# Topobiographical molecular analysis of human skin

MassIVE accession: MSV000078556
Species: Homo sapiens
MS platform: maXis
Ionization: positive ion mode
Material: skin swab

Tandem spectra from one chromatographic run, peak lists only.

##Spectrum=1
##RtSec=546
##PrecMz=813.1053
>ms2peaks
100.0860: 367
115.1104: 1567
117.0902: 720
173.1526: 1483
175.1330: 819
185.1296: 381
231.1903: 876
232.1971: 381
233.1700: 763
313.1967: 480
407.3197: 381
545.3570: 410
589.4797: 396
617.4349: 367
640.4509: 635
770.3328: 367
772.3647: 522
791.5417: 367
801.6008: 635
802.0986: 396
809.2911: 396
809.5163: 424
809.6133: 6411
810.1144: 10000
810.6180: 6216
810.8812: 466
810.9524: 438
811.1226: 2020

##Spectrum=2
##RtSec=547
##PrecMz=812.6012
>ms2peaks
115.1108: 951
117.0902: 670
159.1328: 275
173.1518: 1266
174.1567: 234
175.1317: 529
231.1925: 630
232.1953: 362
233.1717: 429
255.1547: 241
291.2211: 275
369.2706: 208
640.9391: 368
801.0933: 221
801.6000: 475
803.5470: 221
803.5881: 234
809.1900: 208
809.6125: 7778
809.9434: 201
810.1149: 10000
810.6177: 7334
812.5953: 8252

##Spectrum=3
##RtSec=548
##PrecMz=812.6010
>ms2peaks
115.0727: 205
115.1108: 609
117.0902: 409
173.1521: 1504
174.1585: 214
175.1325: 262
231.1944: 652
233.1740: 614
269.7200: 257
291.2141: 252
301.2096: 209
801.0974: 262
801.6016: 214
802.1158: 347
809.6153: 7456
810.1158: 10000
810.6180: 6694
812.5938: 5596

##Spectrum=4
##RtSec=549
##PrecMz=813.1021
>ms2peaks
115.1110: 819
117.0895: 1263
173.1520: 1963
174.1535: 242
175.1302: 340
231.1947: 449
232.1964: 217
233.1739: 296
243.1736: 207
269.7147: 399
298.7443: 222
313.1895: 212
347.2775: 291
365.1334: 247
429.2817: 242
801.5999: 380
809.6158: 9370
809.9436: 321
810.1157: 10000
810.4908: 395
810.6172: 7363
811.1176: 3523
813.0983: 6016

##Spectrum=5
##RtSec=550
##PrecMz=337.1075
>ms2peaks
153.0316: 740
172.0935: 710
254.8711: 592
316.1414: 562
321.3129: 828
335.1796: 473
337.1042: 10000

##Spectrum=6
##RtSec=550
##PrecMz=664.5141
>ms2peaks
115.1098: 3643
117.0900: 2036
173.1505: 1751
199.1656: 2322
231.1896: 1107
255.1600: 1179
298.7345: 1465
301.2098: 1036
328.2567: 1107
360.2864: 964
379.2978: 2678
405.3198: 1143
655.9981: 2322
656.1614: 1929
656.4974: 1107
657.1615: 1036
657.8126: 2107
658.1451: 2250
658.7998: 2571
660.4083: 1143
661.4549: 1107
661.5220: 1321
661.8328: 4072
662.1710: 5000
662.3958: 1107
662.5022: 2322
662.8444: 1179
664.5106: 10000

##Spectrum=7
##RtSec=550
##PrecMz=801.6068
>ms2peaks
115.1122: 1481
117.0929: 1429
137.1086: 1270
173.1524: 5134
231.1946: 1958
233.1746: 2010
250.1920: 1270
255.2394: 1535
269.7155: 2380
299.2428: 1270
337.2653: 1429
357.2738: 1429
385.8008: 2275
404.0679: 1323
429.3743: 1376
443.8407: 1376
446.3270: 1481
481.8606: 1429
588.9709: 1429
685.9985: 1270
792.2330: 1270
797.6084: 1481
798.6421: 1535
798.9118: 1376
799.3052: 1640
799.5222: 1800
799.5729: 1800
801.6028: 10000

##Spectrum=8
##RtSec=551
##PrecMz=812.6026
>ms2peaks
99.0805: 243
115.1105: 675
117.0905: 658
173.1526: 1285
174.1585: 209
175.1318: 398
231.1953: 645
233.1737: 500
291.2108: 209
365.1362: 250
405.3189: 206
801.1013: 514
801.5983: 267
809.6160: 9370
810.1180: 10000
810.6194: 6294
812.5947: 7847

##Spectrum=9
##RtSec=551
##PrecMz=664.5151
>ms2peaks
115.0747: 612
115.1102: 756
117.0893: 1019
171.1376: 456
173.1513: 1199
174.1581: 372
231.1929: 1055
233.1733: 671
424.0149: 360
429.2862: 372
461.8745: 360
655.9981: 1307
656.1704: 707
656.4996: 828
656.8317: 720
656.9960: 659
657.5208: 576
657.8177: 551
658.1544: 384
658.4734: 959
660.4369: 384
661.8383: 1451
662.1730: 2278
662.5063: 2255
662.8405: 1175
664.5078: 10000

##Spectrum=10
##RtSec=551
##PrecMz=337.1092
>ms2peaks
105.0285: 10000
117.0710: 9563
184.8916: 9563
273.8761: 10000

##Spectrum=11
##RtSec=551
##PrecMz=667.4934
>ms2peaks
115.1105: 1238
173.1557: 2039
231.1943: 991
233.1796: 591
269.7199: 1619
301.2169: 781
328.2639: 819
371.2331: 667
545.3569: 952
655.9952: 2629
656.4936: 1371
657.0141: 857
658.4896: 800
659.4705: 781
663.8204: 1390
664.1633: 1619
664.5093: 10000
664.8262: 800
665.0094: 9521
665.1422: 1428
665.3806: 514
665.5138: 5674
665.8053: 724
667.4894: 8779

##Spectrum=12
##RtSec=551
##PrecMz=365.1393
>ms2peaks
107.9665: 370
133.0855: 277
184.8835: 291
325.1985: 251
365.1348: 10000

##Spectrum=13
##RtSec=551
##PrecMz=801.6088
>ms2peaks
115.1089: 3331
117.0903: 2887
157.1192: 1777
173.1531: 6739
174.1575: 1555
215.1651: 1925
231.1927: 4294
233.1756: 4370
243.1788: 1703
269.7137: 1703
309.2263: 1777
327.7604: 1925
328.2784: 1851
337.7731: 2073
347.2772: 1925
349.2570: 1629
356.7867: 2221
365.7858: 1629
407.3090: 1703
474.3920: 1703
562.3834: 1851
575.4287: 1703
717.0604: 2073
743.5691: 3257
797.6115: 1629
798.7658: 1851
798.9568: 1777
801.6036: 10000

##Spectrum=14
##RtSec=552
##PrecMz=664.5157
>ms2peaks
115.0748: 229
115.1112: 340
117.0904: 457
173.1527: 879
175.1319: 343
231.1946: 572
233.1740: 343
269.7153: 332
289.2377: 168
298.7417: 207
327.7646: 207
371.2428: 179
495.2697: 193
603.4175: 168
655.9978: 1065
656.1688: 193
656.4946: 726
657.0011: 497
657.1631: 200
658.1400: 225
658.4745: 707
658.8223: 218
658.9772: 175
661.8331: 1040
662.1720: 1505
662.5049: 654
662.8324: 239
664.5092: 10000

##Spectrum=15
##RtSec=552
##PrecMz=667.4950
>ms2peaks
115.1106: 754
117.0893: 671
159.1367: 216
173.1535: 1819
174.1581: 222
175.1342: 344
185.1376: 238
231.1938: 754
233.1754: 255
291.2165: 233
298.7358: 410
347.2808: 277
621.4230: 222
655.9914: 854
656.4933: 1071
657.0007: 493
658.4797: 349
663.4877: 294
663.8246: 488
664.1588: 510
664.5079: 10000
664.8190: 360
664.8654: 316
665.0114: 6616
665.1272: 227
665.5103: 3550
665.8047: 266
667.4902: 6045

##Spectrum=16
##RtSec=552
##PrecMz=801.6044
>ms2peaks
101.0589: 1052
101.1009: 1228
115.1099: 3159
116.1199: 1009
117.0918: 3245
173.1525: 5791
175.1316: 2500
193.1238: 1228
231.1937: 4779
232.1892: 1228
233.1755: 2588
269.2433: 1009
269.7168: 1711
289.2350: 1579
291.2146: 2500
298.7382: 1228
305.2399: 1141
327.7713: 1141
328.2623: 1974
347.2786: 1448
385.8058: 1579
397.3856: 1096
423.8286: 1141
447.2927: 1184
630.9320: 1096
798.6326: 1272
799.5784: 2281
801.5991: 10000

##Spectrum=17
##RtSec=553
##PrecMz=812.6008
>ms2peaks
115.1114: 944
116.1138: 215
117.0909: 635
159.1408: 215
173.1525: 2310
174.1581: 318
175.1331: 409
231.1942: 527
233.1732: 474
327.7578: 232
371.2371: 253
801.1017: 238
801.5958: 309
802.1076: 262
809.6157: 8647
810.1172: 10000
810.6178: 5850
812.5945: 7446

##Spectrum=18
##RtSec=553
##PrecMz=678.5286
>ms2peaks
115.1102: 2195
117.0881: 1171
173.1460: 1171
181.1127: 1171
200.8613: 1122
229.1591: 1122
337.1033: 3317
338.1064: 1463
342.2784: 1171
365.1321: 5904
495.2659: 3367
496.2684: 1610
520.7361: 1220
551.3276: 4294
552.3312: 2195
607.3851: 1317
663.4537: 4488
664.4548: 2293
670.5179: 2682
671.0365: 1317
673.1394: 1171
674.9779: 4880
675.4736: 4977
675.9735: 1561
676.4719: 1463
676.4866: 1708
676.9763: 2341
678.5291: 10000

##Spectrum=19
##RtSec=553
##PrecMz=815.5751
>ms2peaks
115.1113: 798
117.0895: 335
173.1516: 1002
185.1368: 295
231.1927: 335
272.1948: 204
387.2688: 254
445.3053: 236
485.3437: 335
737.5058: 204
811.6234: 426
812.0930: 6475
812.2435: 218
812.4744: 290
812.5947: 10000
813.0948: 6089
813.5954: 2629
815.5732: 2773

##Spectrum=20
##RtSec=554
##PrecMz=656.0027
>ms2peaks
115.1112: 1373
117.0905: 1449
159.1368: 366
173.1523: 3872
175.1298: 933
214.1541: 400
231.1936: 2107
232.1935: 608
233.1736: 1707
241.1989: 541
243.1728: 674
251.1812: 608
269.7180: 1432
270.2170: 999
289.2338: 958
291.2156: 633
298.7388: 2947
299.2363: 1349
301.2159: 641
327.7577: 1599
330.2414: 491
349.2527: 441
356.7798: 775
359.2604: 441
385.8027: 608
443.8443: 366
653.5129: 533
655.9956: 10000

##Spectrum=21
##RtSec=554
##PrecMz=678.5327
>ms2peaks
107.1005: 407
115.1112: 627
141.1087: 502
173.1526: 1803
193.1154: 407
231.1890: 423
255.2294: 564
313.2702: 439
337.1039: 1035
338.1017: 486
338.2333: 439
365.1338: 1050
366.1326: 706
439.2057: 659
495.2650: 470
551.3369: 800
607.3918: 502
655.9919: 423
658.4494: 454
663.4505: 753
664.4553: 454
666.9603: 909
670.0063: 486
671.0226: 862
674.9722: 1740
675.4738: 2524
675.9724: 1458
678.5237: 10000

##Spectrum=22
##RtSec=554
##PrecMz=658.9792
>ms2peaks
115.1109: 2537
117.0898: 1832
173.1525: 4695
175.1310: 991
214.1518: 679
231.1945: 2225
233.1721: 1846
241.1971: 651
243.1741: 828
269.7177: 3757
270.2173: 855
272.1971: 1628
298.7386: 1221
299.2401: 1520
301.2159: 679
327.7620: 1235
328.7465: 801
330.2378: 611
347.2816: 692
356.7820: 1167
422.3404: 611
603.4269: 624
655.9958: 7271
656.1568: 895
656.4965: 10000
656.8279: 651
657.0006: 2795
658.9766: 1995

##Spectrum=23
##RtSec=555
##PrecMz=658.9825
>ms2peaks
115.1111: 2825
117.0903: 2211
173.1527: 4927
174.1550: 767
175.1310: 677
231.1957: 2130
232.1950: 794
233.1726: 3259
241.1970: 794
243.1754: 830
269.7167: 2013
270.2214: 632
272.1965: 939
289.2367: 686
291.2155: 803
298.7381: 1750
299.2411: 1300
301.2191: 839
327.7587: 1643
330.2392: 767
347.2769: 993
356.7831: 578
655.9951: 7329
656.1622: 884
656.4978: 10000
656.8210: 794
656.9994: 3052
658.9749: 2455

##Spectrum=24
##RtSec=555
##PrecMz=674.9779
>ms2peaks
101.0949: 856
115.0747: 802
115.1117: 1177
133.0839: 668
173.1504: 1256
189.1247: 722
255.2308: 1150
298.7442: 749
327.7612: 668
337.0965: 749
338.2189: 695
365.1375: 989
540.0858: 775
589.4782: 829
640.4511: 989
655.9931: 722
656.5184: 749
666.4678: 1871
670.0162: 1230
670.5161: 829
670.9678: 1444
671.4689: 2460
671.9719: 1016
674.9741: 10000

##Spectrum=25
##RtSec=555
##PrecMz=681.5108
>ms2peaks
115.1131: 854
173.1510: 702
175.1310: 304
255.2305: 983
297.2787: 363
337.1039: 760
365.1344: 936
365.7867: 374
366.1347: 702
371.3057: 304
496.2673: 327
551.3204: 678
552.3295: 351
624.4417: 316
655.9995: 339
656.4903: 351
663.4462: 959
664.4557: 760
670.0104: 597
675.5044: 339
677.4481: 339
677.9539: 655
678.4593: 550
678.5245: 9814
678.9623: 538
679.0272: 10000
679.5294: 4329
681.5056: 3730

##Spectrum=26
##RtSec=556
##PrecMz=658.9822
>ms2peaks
115.1108: 4458
117.0895: 2561
173.1526: 8765
174.1563: 1215
175.1315: 1499
231.1940: 3359
232.1959: 1366
233.1726: 2883
243.1763: 948
269.7171: 2183
270.2201: 1262
272.1950: 1044
289.2354: 1841
291.2134: 958
298.7391: 3320
299.2432: 958
327.7588: 1547
328.2647: 1509
330.2381: 1348
330.7398: 1186
347.2784: 892
356.7808: 996
385.8005: 844
655.9971: 10000
656.1588: 1034
656.4988: 9233
656.9997: 3718
658.9774: 4165

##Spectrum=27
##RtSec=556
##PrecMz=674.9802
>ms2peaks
115.1103: 2158
117.0897: 789
173.1544: 1602
175.1352: 812
231.1962: 928
255.2298: 1531
338.7457: 603
365.1342: 1206
366.1458: 603
385.2334: 812
505.3825: 580
666.9520: 858
670.0090: 2320
670.9717: 1602
671.4717: 2738
671.9731: 1253
672.4836: 1206
673.0128: 627
674.9753: 10000

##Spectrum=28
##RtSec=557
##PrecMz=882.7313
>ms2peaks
145.1215: 10000
146.1262: 714
165.0928: 857
217.1778: 3320
218.1813: 750
289.2360: 5713
290.2382: 1714
361.2972: 3320
433.3470: 2893
505.4023: 1643
507.4181: 1214
563.3785: 750
577.4733: 2285
578.4604: 1678
649.5278: 857
650.5233: 1000
651.5684: 750
668.9699: 1000
669.3643: 750
669.4606: 2285
670.4614: 893
722.5893: 1000
814.5750: 1964
815.0739: 1107
865.6983: 2964
866.7031: 857
867.6991: 1071
882.7230: 4963

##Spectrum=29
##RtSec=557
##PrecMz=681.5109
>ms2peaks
115.1111: 341
117.0897: 276
173.1539: 893
231.1929: 370
255.2314: 530
297.2726: 341
309.2263: 254
337.1021: 566
365.1335: 530
366.1371: 327
496.2640: 276
551.3322: 320
655.9930: 312
656.5054: 261
663.4498: 363
664.4531: 240
670.0143: 835
670.5021: 806
671.0111: 283
677.4557: 436
677.9528: 1169
678.4553: 1307
678.5247: 10000
678.9514: 741
679.0268: 7852
679.5281: 4895
679.5943: 312
681.5029: 3188

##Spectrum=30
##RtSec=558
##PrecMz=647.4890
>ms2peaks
115.1108: 2595
117.0900: 2468
159.1356: 979
173.1523: 10000
174.1567: 1064
175.1312: 2703
176.1313: 894
203.1622: 979
231.1959: 6235
232.1950: 2148
233.1740: 4702
234.1799: 787
262.1958: 851
289.2377: 979
291.2134: 2297
291.7258: 745
292.2214: 1128
337.0991: 1702
349.2538: 1213
407.2981: 830
408.3043: 702
465.3387: 1042
581.4296: 1085
639.4660: 1085
644.1445: 1702
644.4946: 1320
644.9601: 1021
645.7946: 1213

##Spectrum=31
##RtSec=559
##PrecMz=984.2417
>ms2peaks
103.0371: 592
115.1099: 1152
116.0727: 623
117.0919: 872
159.1365: 592
173.1518: 1620
174.1389: 717
174.1599: 1776
185.1375: 623
231.1939: 1993
232.1953: 592
233.1712: 1838
254.0906: 592
261.7053: 810
284.8143: 654
289.2372: 1090
291.2126: 1526
405.3150: 654
540.4152: 966
561.4307: 1028
561.4778: 592
589.4866: 1090
669.4647: 966
786.5942: 654
814.5583: 654
900.6373: 623
982.3580: 685
984.2396: 10000

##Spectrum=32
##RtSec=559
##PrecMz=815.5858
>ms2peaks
115.1114: 770
117.0911: 307
173.1517: 644
231.1939: 480
369.2626: 290
429.2761: 225
811.1063: 246
811.6251: 653
812.0936: 9414
812.5945: 10000
813.0947: 6968
813.5964: 2979

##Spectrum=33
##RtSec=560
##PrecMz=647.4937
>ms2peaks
115.1109: 7095
117.0903: 3162
173.1526: 10000
174.1517: 1837
175.1326: 4614
176.1334: 1410
226.1863: 1794
231.1964: 5215
232.1882: 3206
233.1719: 4402
262.2170: 1410
289.2318: 2393
291.2167: 2222
309.2275: 1367
337.0999: 2051
349.2593: 5044
407.2975: 2905
465.3420: 3845
561.4478: 1666
562.4468: 1752
581.4229: 1367
633.8167: 1367
639.4824: 1367
644.1484: 1965
644.4818: 3206
644.8183: 2522
645.1552: 1880
645.7975: 3035

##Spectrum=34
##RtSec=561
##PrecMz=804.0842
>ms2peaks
115.1113: 5083
117.0901: 2416
173.1507: 5044
175.1326: 1823
231.1931: 3262
233.1745: 1864
255.1566: 1526
269.7179: 2076
270.2273: 1991
281.2470: 2668
289.2370: 2416
291.2076: 1356
328.2636: 1271
347.2754: 1864
349.2564: 1780
356.7831: 1653
357.2957: 1780
366.2949: 1991
405.3274: 1483
430.2931: 1271
600.4417: 1271
669.4508: 1653
800.5922: 1907
801.0997: 9150
801.6032: 10000
801.6773: 1440
802.0992: 6865
804.0759: 4365

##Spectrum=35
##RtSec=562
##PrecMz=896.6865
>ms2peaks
115.0711: 1184
115.1091: 1869
117.0907: 810
118.0927: 841
173.1523: 2617
175.1319: 717
185.1320: 779
203.1584: 810
231.1977: 1246
233.1802: 1246
284.2608: 623
405.3111: 654
407.3229: 654
503.3660: 654
540.4132: 717
811.6215: 685
812.0956: 872
812.5895: 903
813.1113: 997
814.5610: 2959
815.0693: 1589
815.5815: 1277
822.5444: 685
826.1006: 654
865.0819: 654
883.7300: 748
894.3115: 654
896.6770: 10000

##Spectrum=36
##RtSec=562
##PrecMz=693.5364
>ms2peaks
115.1087: 9572
117.0880: 6807
118.0949: 4465
135.1182: 4679
173.1515: 7658
174.1523: 4679
255.2281: 4893
280.2625: 4465
284.2072: 4465
356.8299: 5741
386.3028: 4465
387.2672: 7658
396.7433: 7230
414.8148: 4893
436.8752: 4465
456.3272: 4465
486.9181: 5103
510.8922: 4679
654.4480: 4679
656.5362: 4465
663.4404: 4465
678.4832: 4679
685.0056: 10000
685.5294: 4893
691.5033: 5741
691.5859: 6593
691.6432: 5317
691.6851: 4893

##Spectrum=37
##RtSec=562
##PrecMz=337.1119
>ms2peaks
136.8756: 10000
214.8702: 10000
255.1501: 8634
297.1309: 10000
301.2956: 8634
315.1483: 8634

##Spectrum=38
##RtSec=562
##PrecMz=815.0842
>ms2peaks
115.1104: 555
173.1526: 1237
174.1560: 267
231.1941: 281
289.2332: 249
369.2626: 238
427.2958: 332
429.2807: 224
810.6159: 462
811.1185: 945
811.6218: 642
812.0914: 9272
812.5931: 10000
813.0956: 6997

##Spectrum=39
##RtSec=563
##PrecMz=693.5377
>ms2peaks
99.0780: 288
115.1125: 453
117.0910: 797
119.0930: 299
173.1542: 907
185.1358: 354
228.1999: 266
231.1961: 365
233.1717: 398
249.2084: 299
299.2408: 321
308.2604: 276
320.7817: 266
337.1042: 354
381.1193: 266
386.3107: 288
656.7950: 321
676.6335: 332
676.8840: 266
685.0153: 719
685.5192: 476
686.0129: 652
688.8176: 276
690.0079: 266
690.0591: 376
690.5786: 276
692.0120: 453
693.5294: 10000

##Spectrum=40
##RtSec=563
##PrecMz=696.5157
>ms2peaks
111.1167: 466
115.1117: 1187
117.0896: 678
119.0952: 911
173.1521: 1102
177.0903: 551
231.1988: 1377
242.1750: 487
243.1802: 487
271.8559: 466
272.2002: 635
282.2866: 466
289.2322: 572
309.2806: 847
405.2432: 508
420.2522: 530
518.8955: 593
561.4494: 572
578.4412: 466
633.1606: 593
676.6565: 635
685.0169: 742
685.5146: 593
692.3234: 466
693.5292: 10000
694.0302: 8350
694.5335: 3877
696.5085: 7329

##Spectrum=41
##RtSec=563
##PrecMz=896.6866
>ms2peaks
115.1104: 1818
117.0924: 1348
135.1090: 658
145.1210: 1003
173.1517: 3133
175.1312: 1191
231.1951: 1034
233.1743: 2068
234.1762: 689
243.1741: 815
283.2528: 658
284.8142: 815
289.2325: 658
341.1279: 1097
347.2804: 658
349.2558: 689
369.1440: 815
812.0875: 1317
812.5778: 783
814.5732: 1944
815.0731: 2226
815.5568: 1097
816.6105: 815
851.5456: 689
880.0815: 940
892.6508: 846
893.9907: 689
896.6754: 10000

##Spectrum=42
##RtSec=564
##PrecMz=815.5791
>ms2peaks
115.1105: 659
117.0929: 509
118.0927: 210
159.1380: 238
173.1529: 1439
185.1306: 282
214.1527: 266
231.1970: 316
243.1758: 249
289.2393: 338
311.2204: 310
330.2440: 299
369.2562: 327
371.2387: 277
619.4466: 238
737.5156: 266
795.5336: 244
804.0738: 277
811.6191: 498
812.0934: 7300
812.4473: 282
812.5924: 10000
812.8849: 332
813.0945: 6558
813.5963: 2559
815.5697: 2935

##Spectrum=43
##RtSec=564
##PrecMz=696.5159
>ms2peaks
115.1095: 1028
117.0896: 928
133.0854: 302
159.1348: 247
173.1520: 1315
175.1316: 286
231.1923: 433
233.1748: 479
241.1977: 224
299.2439: 217
307.2484: 224
328.7574: 209
337.2688: 209
347.2780: 247
359.2492: 217
445.3063: 371
546.0486: 217
615.4963: 224
685.0172: 843
685.5197: 804
686.0163: 595
686.5308: 441
687.4886: 356
693.4364: 217
693.5289: 10000
694.0322: 9141
694.5328: 3721
696.5104: 5791

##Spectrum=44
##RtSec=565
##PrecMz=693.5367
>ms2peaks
115.1114: 652
117.0906: 552
173.1533: 834
174.1569: 93
175.1334: 208
203.1644: 105
231.1951: 470
233.1768: 189
269.7177: 201
289.2347: 178
298.7367: 109
308.2445: 89
311.2262: 91
327.7585: 164
328.2583: 82
405.3185: 107
445.3239: 82
685.0182: 552
685.5153: 463
686.0154: 283
686.5211: 112
687.5067: 148
688.0032: 121
690.5422: 100
691.4828: 96
693.5306: 10000

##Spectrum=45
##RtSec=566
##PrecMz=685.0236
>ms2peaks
115.1105: 1687
117.0899: 1155
173.1527: 2433
175.1308: 1741
231.1937: 3179
233.1742: 2185
251.2034: 693
269.7162: 1475
270.2195: 586
289.2366: 622
291.2141: 1066
298.7382: 1722
327.7635: 1243
328.7480: 515
330.2379: 675
347.2717: 657
356.7813: 675
359.2544: 746
385.8083: 675
414.8229: 693
485.3563: 604
681.8123: 568
682.5042: 622
682.5521: 515
682.8377: 781
683.1848: 1048
683.5131: 568
685.0202: 10000

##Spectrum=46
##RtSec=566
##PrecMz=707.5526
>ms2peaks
173.1521: 1724
203.1586: 607
219.0699: 607
227.1974: 534
228.2068: 777
231.1899: 607
269.2465: 583
283.2653: 1748
297.2820: 679
365.1366: 3884
366.1356: 874
417.8065: 583
483.0786: 656
495.2642: 777
551.3246: 1068
607.3810: 825
608.3943: 1456
683.9634: 656
685.5346: 583
700.0403: 607
701.8353: 607
703.9832: 2500
704.4995: 2087
704.9999: 1287
705.4943: 1116
705.6168: 704
705.9920: 1505
707.5477: 10000

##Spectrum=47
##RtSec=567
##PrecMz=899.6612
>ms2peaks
115.1095: 793
117.0893: 1420
157.1229: 501
173.1532: 2527
174.1512: 856
231.1942: 2505
233.1759: 480
250.1981: 751
289.2422: 480
307.2643: 605
309.2260: 584
313.1963: 584
328.7646: 543
347.2870: 835
803.8641: 501
814.5629: 919
815.5676: 877
816.5858: 689
817.9897: 501
864.9364: 543
888.1572: 689
896.6719: 7954
896.8468: 773
897.1767: 10000
897.3110: 877
897.6803: 5781
897.8652: 543
899.6549: 3884

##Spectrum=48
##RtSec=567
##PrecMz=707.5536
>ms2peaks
115.1125: 345
117.0908: 363
159.1366: 345
173.1530: 504
174.1563: 274
227.1973: 584
231.1963: 274
283.2610: 336
365.1375: 1787
366.1359: 522
367.2595: 266
495.2573: 319
552.3302: 274
603.4464: 274
685.5270: 266
692.6722: 283
695.9860: 372
699.0349: 407
699.5306: 381
700.0312: 301
703.9940: 1504
704.4953: 3008
704.6033: 407
705.0004: 1230
705.4977: 1124
705.6078: 443
705.8807: 319
707.5452: 10000

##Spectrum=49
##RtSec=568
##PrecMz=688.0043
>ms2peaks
115.0767: 664
115.1103: 3784
117.0909: 2668
173.1528: 5566
174.1530: 777
214.1523: 876
231.1935: 3320
232.1953: 763
233.1734: 1780
241.1986: 805
269.7176: 1187
270.2150: 1823
272.1973: 1158
289.2354: 1455
298.7384: 1724
299.2424: 1864
301.7163: 621
327.7595: 720
328.2618: 1201
347.2754: 692
356.7789: 989
357.2823: 1088
359.2595: 847
480.3949: 649
685.0148: 10000
685.5187: 8037
686.0232: 2839
687.9963: 2472

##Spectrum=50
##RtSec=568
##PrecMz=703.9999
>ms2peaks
115.1114: 1666
173.1529: 1260
190.9032: 1148
191.1808: 889
195.1348: 926
234.1830: 852
269.2445: 1074
281.2445: 1371
282.2457: 1630
283.2630: 1333
309.2819: 1222
359.9466: 926
365.1332: 4705
366.1411: 963
607.3957: 1407
685.0134: 889
695.2090: 926
695.4712: 852
695.9895: 1185
699.0429: 1148
699.5481: 926
699.9901: 4666
700.4930: 2520
700.8843: 852
700.9957: 1741
701.5174: 1444
702.4199: 1037
703.9965: 10000

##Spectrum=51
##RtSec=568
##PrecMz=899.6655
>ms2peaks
108.0821: 432
115.1090: 2106
117.0895: 865
145.1211: 489
172.9420: 451
173.1516: 1616
175.1308: 865
224.1634: 432
231.1930: 1090
233.1741: 921
291.9040: 489
299.2288: 583
347.2827: 451
369.2611: 451
445.3016: 451
465.3358: 432
480.3922: 733
606.4537: 432
670.9644: 451
698.4906: 1260
814.0481: 545
853.6010: 620
896.6774: 7183
896.8969: 470
897.1767: 10000
897.6759: 5039
897.8578: 489
899.6530: 4116
